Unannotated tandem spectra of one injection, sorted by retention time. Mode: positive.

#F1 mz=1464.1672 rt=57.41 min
Top, above 50% of base peak: m/z 720.6973 744.6696
High, 20-50%: m/z 718.7157 719.6951 745.6765
Mid, 5-20%: m/z 734.6947 746.6808 758.6876 903.8157 927.7626 1405.2560
Low, below 5%: m/z 733.6678 759.6886

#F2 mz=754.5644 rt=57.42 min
Top, above 50% of base peak: m/z 364.2704 365.2775
High, 20-50%: m/z 366.2534 389.3220 390.3262 391.3065 736.6231
Mid, 5-20%: m/z 613.5675 695.5522 711.5211 735.6633

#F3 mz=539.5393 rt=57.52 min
Top, above 50% of base peak: m/z 282.2959 283.3219
High, 20-50%: m/z 281.3085 300.3033 521.5594
Mid, 5-20%: m/z 253.2640 254.2621 255.2700 284.3173 299.3176 301.3328 309.3672 310.3621 311.3632 328.4004
Low, below 5%: m/z 239.2620 272.2907

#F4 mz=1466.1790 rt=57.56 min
Top, above 50% of base peak: m/z 720.7283 721.7349 745.7487 746.7454
High, 20-50%: m/z 722.7350 744.7026
Mid, 5-20%: m/z 719.8167 734.7364 735.7663 747.8333 758.7316 759.7549 760.8224 903.7688 927.8199 928.8104 929.7811 1407.3044
Low, below 5%: m/z 904.8781

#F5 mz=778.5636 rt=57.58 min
Top, above 50% of base peak: m/z 390.3179 392.3301 393.3157
High, 20-50%: m/z 385.3254 386.3171 389.3679 394.3290 760.6496
Mid, 5-20%: m/z 183.9958 387.3223 759.6870
Low, below 5%: m/z 185.0166

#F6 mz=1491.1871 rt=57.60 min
Top, above 50% of base peak: m/z 744.6622 745.6819 746.6613 747.6598
Mid, 5-20%: m/z 720.6451 721.7314 758.6541 759.6818 760.7779 761.6892 770.6702 771.7292 927.6858 928.6860 929.7242 1432.2435

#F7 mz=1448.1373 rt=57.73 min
Top, above 50% of base peak: m/z 746.7834
High, 20-50%: m/z 745.7438
Mid, 5-20%: m/z 603.6895 604.6256 744.7015

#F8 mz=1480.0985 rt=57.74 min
Top, above 50% of base peak: m/z 720.7051 746.8204 760.6829
High, 20-50%: m/z 734.7699
Mid, 5-20%: m/z 719.8549 721.6932 732.6260 733.8232 735.8423 745.6511 747.8181 748.6963 759.9401 761.6710 774.7310 943.8572 1421.2966

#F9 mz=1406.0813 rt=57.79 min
Top, above 50% of base peak: m/z 364.2847 702.6476 703.6324 704.6102
High, 20-50%: m/z 365.3090 925.8600 926.9456
Mid, 5-20%: m/z 339.3353 340.3702 366.3819 561.6193 562.6603 563.6750 685.6797 701.5580 925.1128

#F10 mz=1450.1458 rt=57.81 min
Top, above 50% of base peak: m/z 747.6920 748.6591
High, 20-50%: m/z 746.6907
Mid, 5-20%: m/z 605.7451 703.7217 718.6912 732.6339 744.6724 745.6741 929.7965
Low, below 5%: m/z 364.4234 720.7733

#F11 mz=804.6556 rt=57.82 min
Top, above 50% of base peak: m/z 605.6058
High, 20-50%: m/z 419.3498 746.6630
Mid, 5-20%: m/z 386.3508 418.3124 420.3543 619.6467 635.5787 786.6127
Low, below 5%: m/z 385.2943

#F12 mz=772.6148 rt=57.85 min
Top, above 50% of base peak: m/z 183.9902
Mid, 5-20%: m/z 184.9609 631.6011

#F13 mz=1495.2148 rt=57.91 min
Top, above 50% of base peak: m/z 747.6902 748.6748
High, 20-50%: m/z 746.6984 749.6543
Mid, 5-20%: m/z 760.6688 761.6802 762.6946 930.7587 931.8235
Low, below 5%: m/z 1435.1340

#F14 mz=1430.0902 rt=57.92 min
Top, above 50% of base peak: m/z 702.5607 728.6234
High, 20-50%: m/z 339.2896 364.2305 390.2676 950.8531
Mid, 5-20%: m/z 561.5159 587.5247 728.0020 950.2294
Low, below 5%: m/z 462.3188 710.5759

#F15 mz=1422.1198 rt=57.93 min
Top, above 50% of base peak: m/z 720.6844
High, 20-50%: m/z 579.6396 719.7612
Mid, 5-20%: m/z 577.7611 578.6768 702.7825 704.6473 718.6749 941.9224 942.9860
Low, below 5%: m/z 563.6318

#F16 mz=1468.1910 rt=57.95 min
Top, above 50% of base peak: m/z 720.7549 721.6748 746.6821 747.6871 748.6584
High, 20-50%: m/z 722.6909 761.7369
Mid, 5-20%: m/z 734.7696 735.6948 736.8112 760.8042 762.7316 904.1116 904.7892 905.7897 1409.2892
Low, below 5%: m/z 719.7748

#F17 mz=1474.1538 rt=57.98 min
Top, above 50% of base peak: m/z 630.6352 746.5884 772.6386
High, 20-50%: m/z 770.6289 854.7793 965.7655 1439.0338
Mid, 5-20%: m/z 565.5687 605.0465 691.6038 718.7146 730.4075 744.6902 871.6844 1200.1486 1208.6583 1414.2222 1430.9800

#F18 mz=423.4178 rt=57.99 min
Top, above 50% of base peak: m/z 369.3979
Mid, 5-20%: m/z 349.3892
Low, below 5%: m/z 331.3799 351.3918

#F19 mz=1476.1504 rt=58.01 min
Top, above 50% of base peak: m/z 732.7817 744.7610
High, 20-50%: m/z 746.7406
Mid, 5-20%: m/z 450.3616 494.2812 720.6911 730.6614 743.3639 773.6185 817.7688 838.6989 916.1292 1448.2476
Low, below 5%: m/z 718.6178 782.4962 1325.1453 1417.2837

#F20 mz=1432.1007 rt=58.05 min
Top, above 50% of base peak: m/z 390.2642 703.6451 728.6477 729.6702
High, 20-50%: m/z 339.3531 364.3464 391.3162 563.6970 702.6157 704.6645 730.6313 951.9393 952.9343
Mid, 5-20%: m/z 340.3214 365.3040 392.3445 561.6232 562.6706 587.7262 588.6783 728.0027 950.8795 1291.2451
Low, below 5%: m/z 463.4374 589.7180 710.7188 711.6534 981.0736

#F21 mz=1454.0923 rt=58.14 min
Top, above 50% of base peak: m/z 752.5723
High, 20-50%: m/z 392.3058 702.5596
Mid, 5-20%: m/z 361.2693 364.2770 561.5602 611.5800 952.8420 974.8191
Low, below 5%: m/z 339.2720

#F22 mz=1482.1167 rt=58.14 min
Top, above 50% of base peak: m/z 184.0730
Mid, 5-20%: m/z 124.9996 185.0761
Low, below 5%: m/z 170.9679 309.2855 587.5573 591.5292 751.3112 1002.7949 1006.5394 1282.6217

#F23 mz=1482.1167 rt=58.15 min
Top, above 50% of base peak: m/z 720.6848 721.6925 735.7326 746.6790 747.7737 748.6880 761.8547 1482.0991
High, 20-50%: m/z 734.7059 736.6888 749.7521 754.7727 760.8815 762.7654
Mid, 5-20%: m/z 309.1612 391.3367 722.6227 733.6614 750.8529 753.6101 775.8048 776.6620 904.8832 917.5742 919.3685 943.9293 1423.3949
Low, below 5%: m/z 390.4268 744.8517 845.9469 1336.1450

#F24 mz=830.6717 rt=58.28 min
Top, above 50% of base peak: m/z 184.0216 631.6122 645.7134 771.6293
High, 20-50%: m/z 605.7415 689.6152 772.7159 787.5634 812.7816
Mid, 5-20%: m/z 226.0932 445.4404 446.3386 470.3383 574.6326 647.7069 707.6758 732.7303 773.6917 813.7396
Low, below 5%: m/z 426.7996 546.2145 733.5735 788.7000

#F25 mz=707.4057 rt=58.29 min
Top, above 50% of base peak: m/z 351.3235 690.3909
High, 20-50%: m/z 183.9599 321.9664 333.3341
Mid, 5-20%: m/z 564.5944 565.5973 566.6036 583.5693 587.6987 609.6373 688.7489 689.7479

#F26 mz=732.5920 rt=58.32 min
Top, above 50% of base peak: m/z 184.0111 591.6286
High, 20-50%: m/z 634.6113
Mid, 5-20%: m/z 463.2601 464.2803
Low, below 5%: m/z 590.6913 633.6348

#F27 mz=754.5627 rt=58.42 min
Top, above 50% of base peak: m/z 392.3576 393.3469 394.3230
High, 20-50%: m/z 362.3066 736.6479
Mid, 5-20%: m/z 361.2911 363.2916 613.6343

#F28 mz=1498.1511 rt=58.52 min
Top, above 50% of base peak: m/z 734.7036 735.7189 736.6689 749.7352 763.7439
High, 20-50%: m/z 655.9775 762.7200 764.8279 768.8250 777.7837 778.7446
Mid, 5-20%: m/z 370.1141 392.2923 483.8897 579.5533 720.7203 728.2078 748.7474 750.8956 796.6514 834.7986 907.7382 934.8031 946.9659 947.8002 970.9816 1352.0720 1438.9598
Low, below 5%: m/z 819.8737 858.6976

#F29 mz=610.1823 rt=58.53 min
Top, above 50% of base peak: m/z 355.0695
High, 20-50%: m/z 221.0840 281.0508 285.0093
Mid, 5-20%: m/z 149.0446 239.0947 266.9986 299.0612 400.9839 415.0361
Low, below 5%: m/z 147.0654 418.9944

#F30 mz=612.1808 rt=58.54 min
Top, above 50% of base peak: m/z 355.0696 357.0671
High, 20-50%: m/z 221.0840 356.0700
Mid, 5-20%: m/z 149.0445 222.0845 223.0806 239.0946 281.0507 282.0515 283.0481 285.0093 287.0061 299.0618 301.0589 402.9816 417.0341
Low, below 5%: m/z 266.9990 268.9957 286.0099 400.9841 401.9848 420.9919 491.0536

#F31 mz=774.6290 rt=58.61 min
Top, above 50% of base peak: m/z 184.0221
High, 20-50%: m/z 731.6113
Mid, 5-20%: m/z 185.0274 633.6267
Low, below 5%: m/z 186.0352

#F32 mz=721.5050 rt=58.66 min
Top, above 50% of base peak: m/z 184.0062
High, 20-50%: m/z 185.0222
Mid, 5-20%: m/z 580.6497 581.6260 663.5872

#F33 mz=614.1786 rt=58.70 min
Top, above 50% of base peak: m/z 357.0672 359.0655
High, 20-50%: m/z 221.0838 223.0808 283.0473 287.0059 355.0688 356.0696 358.0674
Mid, 5-20%: m/z 147.0645 149.0449 151.0414 222.0841 224.0823 241.0925 268.9976 281.0513 284.0455 285.0084 286.0098 288.0047 289.0031 301.0590 327.0570 402.9803 403.9816 404.9798 417.0348 418.0388 419.0310 551.3065
Low, below 5%: m/z 266.9977 282.0512 285.0450 299.0591 422.9944

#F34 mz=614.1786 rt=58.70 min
Top, above 50% of base peak: m/z 357.1278 359.1073
High, 20-50%: m/z 356.1161 358.1079
Mid, 5-20%: m/z 283.0561 355.1098 373.1515 581.1588 597.1607
Low, below 5%: m/z 269.2292

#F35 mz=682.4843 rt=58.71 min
Top, above 50% of base peak: m/z 665.6103
High, 20-50%: m/z 664.5464
Mid, 5-20%: m/z 163.1131 283.3109 442.4987 467.8104 510.4643 536.6021 537.5382 557.6223 559.4096 646.3984
Low, below 5%: m/z 215.1608 426.5205 579.5709 585.7736 618.5944

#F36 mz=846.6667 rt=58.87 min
Top, above 50% of base peak: m/z 705.6196
High, 20-50%: m/z 788.6476
Mid, 5-20%: m/z 661.6571 787.5925

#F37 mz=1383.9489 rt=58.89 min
Top, above 50% of base peak: m/z 788.7482 814.6072 815.7545
High, 20-50%: m/z 418.7342 746.5474 789.6935 816.7611 1024.6932 1339.6301
Mid, 5-20%: m/z 720.4006 780.3672 790.7400 1017.8864 1209.8828

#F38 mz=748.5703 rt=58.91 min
Top, above 50% of base peak: m/z 607.5931
Mid, 5-20%: m/z 183.9725 605.6039 606.6687

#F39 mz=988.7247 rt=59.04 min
Top, above 50% of base peak: m/z 646.7342 970.8814
High, 20-50%: m/z 254.2714 607.6849 713.7526
Mid, 5-20%: m/z 606.7900 611.9566 630.3889 661.8781 702.8768 722.4584 730.6678 731.3855 757.8796 759.7540 768.6636 788.8623 808.8533 811.9207 816.5467 821.9666 826.9918 836.6244 873.7153 913.2678 925.9744 928.9797 929.7760 944.9913
Low, below 5%: m/z 331.0330 352.2181 569.8593 801.5408 945.9089

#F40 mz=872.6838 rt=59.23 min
Top, above 50% of base peak: m/z 814.6943
High, 20-50%: m/z 309.2380 687.6714 731.7468 790.5834 813.6530
Mid, 5-20%: m/z 184.0080 464.3265 490.4368 812.5944 854.8966 855.7530
Low, below 5%: m/z 504.5876 661.9420 771.5932

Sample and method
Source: Homo sapiens
MS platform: LTQ Orbitrap Velos
Treatment: MERS-CoV delta16 mutant infection
Method: lipidomics, positive mode
Time: 12 hours
Material: Calu-3 2B4 cells
Title: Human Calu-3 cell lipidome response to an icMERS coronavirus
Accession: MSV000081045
